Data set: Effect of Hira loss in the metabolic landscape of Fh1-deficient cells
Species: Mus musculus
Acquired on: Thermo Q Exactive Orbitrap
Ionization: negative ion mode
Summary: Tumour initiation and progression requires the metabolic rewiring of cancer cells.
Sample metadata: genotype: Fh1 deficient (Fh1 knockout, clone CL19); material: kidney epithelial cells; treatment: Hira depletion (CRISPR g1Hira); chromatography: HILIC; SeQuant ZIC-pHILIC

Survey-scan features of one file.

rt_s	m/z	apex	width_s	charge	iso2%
612	171.030	7.5e4	30	-	-
612	158.046	7.4e4	21	-	-
613	217.064	8.6e5	7	-	-
613	355.979	6.0e5	10	1	-
613	294.101	3.3e5	10	-	-
613	310.130	2.6e5	32	-	-
613	105.032	2.0e5	9	-	-
613	211.062	1.6e5	30	-	-
613	209.078	1.4e5	8	-	-
613	167.054	8.2e4	24	-	-
613	272.115	8.1e4	27	-	-
613	155.083	7.7e4	22	-	-
614	217.072	1.4e5	38	-	-
614	486.247	1.4e5	10	-	-
614	362.104	1.1e5	30	-	-
614	277.051	1.1e5	21	-	-
614	325.185	9.5e4	21	-	-
614	194.083	9.3e4	75	-	-
614	111.045	9.3e4	31	-	-
614	144.029	9.2e4	19	-	-
614	333.060	8.6e4	10	-	-
614	327.109	7.8e4	31	-	-
614	99.022	7.6e4	9	-	-
616	80.965	3.7e5	36	-	-
616	664.120	2.6e5	9	-	-
616	225.077	2.1e5	31	-	-
616	296.115	2.0e5	27	-	-
616	249.150	1.4e5	40	-	-
616	257.067	1.2e5	24	-	-
616	137.987	9.4e4	32	-	-
617	189.041	5.2e5	121	1	-
617	265.149	4.5e5	23	1	-
617	252.885	3.2e5	22	-	-
617	141.003	2.0e5	34	-	-
617	152.003	1.8e5	12	-	-
617	245.067	1.7e5	56	-	-
617	202.073	1.3e5	20	-	-
617	377.003	9.4e4	28	-	-
618	388.015	3.0e5	7	-	-
618	326.125	1.9e5	49	-	-
618	223.029	1.2e5	30	-	-
618	126.905	9.0e4	29	-	-
619	125.900	2.8e5	14	-	-
619	379.137	2.1e5	18	-	-
619	219.171	1.8e5	18	-	-
619	461.161	1.6e5	19	-	-
619	148.050	1.4e5	6	-	-
619	539.148	1.3e5	10	-	-
619	79.956	8.2e4	17	-	-
620	386.004	3.5e5	21	-	-
620	194.119	1.4e5	21	-	-
620	231.052	1.4e5	15	-	-
620	258.922	1.0e5	14	-	-
620	180.067	8.3e4	35	-	-
620	166.062	7.9e4	16	-	-
620	243.051	7.8e4	12	-	-
621	309.076	5.0e5	21	-	-
621	306.092	4.9e5	66	-	-
621	388.002	3.5e5	22	-	-
621	225.100	1.8e5	10	-	-
621	653.141	1.7e5	7	-	-
621	406.003	1.6e5	10	-	-
621	342.084	1.2e5	64	-	-
621	171.020	1.0e5	44	-	-
621	213.186	8.8e4	43	-	-
621	315.110	8.7e4	13	-	-
623	446.092	7.0e5	21	-	-
623	288.066	2.4e5	20	-	-
623	404.055	2.1e5	28	-	-
623	306.215	1.4e5	16	-	-
623	236.031	1.2e5	9	-	-
623	429.106	1.1e5	5	-	-
623	240.046	1.0e5	7	-	-
624	517.166	3.6e5	28	1	-
624	444.076	2.3e5	14	-	-
624	425.138	1.8e5	13	-	-
624	478.082	1.6e5	12	-	-
624	262.087	1.4e5	17	-	-
624	543.116	1.3e5	10	-	-
624	76.771	1.1e5	21	-	-
624	419.012	1.0e5	29	-	-
624	732.222	8.1e4	10	-	-
625	76.520	1.0e6	22	-	-
625	272.089	8.5e5	21	1	-
625	343.996	6.7e5	14	1	-
625	236.174	3.7e5	535	-	-
625	146.039	3.4e5	10	-	-
625	245.079	1.3e5	10	-	-
625	73.569	1.2e5	6	-	-
625	361.103	8.7e4	7	-	-
625	152.072	7.4e4	15	-	-
626	246.018	1.1e5	14	-	-
626	129.541	9.8e4	8	-	-
626	219.165	9.1e4	18	-	-
626	274.105	8.4e4	5	-	-
626	877.159	8.1e4	6	-	-
627	218.067	8.8e5	13	1	-
627	260.024	1.4e5	12	-	-
627	99.045	1.1e5	53	-	-
627	254.079	1.0e5	10	-	-
627	153.533	8.9e4	10	-	-
627	291.084	8.0e4	12	-	-
627	318.022	7.4e4	7	-	-
628	96.970	8.6e5	7	-	-
628	328.059	6.1e5	31	-	-
628	74.025	4.5e5	8	-	-
628	357.134	4.2e5	9	-	-
628	147.043	3.0e5	12	-	-
628	135.045	2.1e5	271	-	-
628	315.082	1.7e5	9	-	-
628	85.004	9.5e4	8	-	-
628	260.089	8.9e4	7	-	-
628	140.011	7.6e4	7	-	-
629	168.028	4.0e5	10	-	-
629	335.075	3.0e5	8	-	-
629	635.144	2.9e5	27	-	-
629	125.900	2.6e5	14	-	-
629	809.157	1.7e5	8	-	-
629	100.041	1.5e5	29	-	-
629	418.071	1.4e5	10	-	-
629	475.113	1.4e5	7	-	-
629	177.034	1.1e5	12	-	-
629	228.100	8.4e4	13	-	-
631	121.041	3.2e5	58	-	-
631	447.095	1.1e5	20	-	-
631	258.039	9.2e4	6	-	-
631	245.972	8.7e4	9	-	-
631	257.079	8.6e4	9	-	-
631	153.067	8.1e4	17	-	-
632	78.959	2.6e5	10	-	-
632	295.095	2.4e5	13	-	-
632	267.073	1.5e5	13	-	-
632	397.989	1.4e5	14	-	-
632	141.067	8.1e4	27	-	-
633	110.985	6.4e5	13	-	-
633	275.089	5.9e5	9	-	-
633	188.963	2.0e5	10	-	-
634	320.011	4.5e5	15	-	-
634	488.164	2.8e5	13	1	-
634	266.941	2.2e5	12	-	-
634	307.115	1.9e5	12	-	-
634	217.036	1.2e5	51	-	-
634	73.569	8.3e4	7	-	-
635	80.965	3.8e5	57	-	-
635	74.024	3.5e5	8	-	-
635	131.083	3.5e5	9	-	-
635	232.060	1.2e5	9	-	-
635	198.992	1.1e5	49	-	-
635	824.249	1.1e5	21	-	-
635	426.037	8.6e4	7	-	-
635	636.146	7.5e4	10	-	-
636	188.057	1.0e6	9	1	-
636	174.089	4.8e5	8	-	-
636	88.040	4.7e5	6	-	-
636	116.035	1.8e5	21	-	-
636	538.147	1.2e5	8	-	-
636	99.056	1.0e5	39	-	-
636	93.001	9.3e4	22	-	-
636	138.056	7.6e4	25	-	-
639	247.094	5.9e5	10	-	-
639	194.906	3.7e5	21	-	-
639	187.073	2.0e5	12	-	-
639	198.955	1.7e5	38	-	-
639	539.148	1.3e5	19	-	-
639	135.082	1.2e5	40	-	-
640	154.948	1.7e5	14	-	-
640	204.052	1.4e5	14	-	-
641	172.958	8.8e5	21	-	-
641	254.883	2.5e5	14	-	-
641	252.885	2.5e5	15	-	-
641	116.929	1.5e5	14	-	-
641	232.925	1.3e5	20	-	-
641	235.954	1.3e5	15	-	-
641	312.973	1.2e5	14	-	-
641	174.955	7.6e4	10	-	-
642	278.001	7.6e4	12	-	-
642	568.158	7.5e4	7	-	-
643	243.063	3.4e5	9	-	-
643	341.110	2.6e5	24	-	-
643	80.917	2.6e5	19	-	-
643	262.071	1.8e5	9	-	-
643	404.105	1.5e5	17	-	-
643	208.935	1.5e5	13	-	-
643	173.958	1.0e5	15	-	-
643	265.084	9.2e4	10	-	-
645	78.959	2.5e5	12	-	-
645	178.816	1.3e5	29	-	-
645	132.868	1.2e5	16	-	-
645	344.006	9.0e4	8	-	-
645	200.057	9.0e4	15	-	-
645	168.059	8.3e4	12	-	-
645	206.047	7.8e4	14	-	-
645	210.932	7.5e4	5	-	-
646	160.062	3.6e5	14	-	-
646	305.996	2.3e5	10	-	-
646	132.024	1.5e5	10	-	-
646	383.974	1.3e5	7	-	-
647	191.056	1.2e5	52	-	-
648	474.148	4.3e5	9	1	-
648	132.025	2.4e5	14	-	-
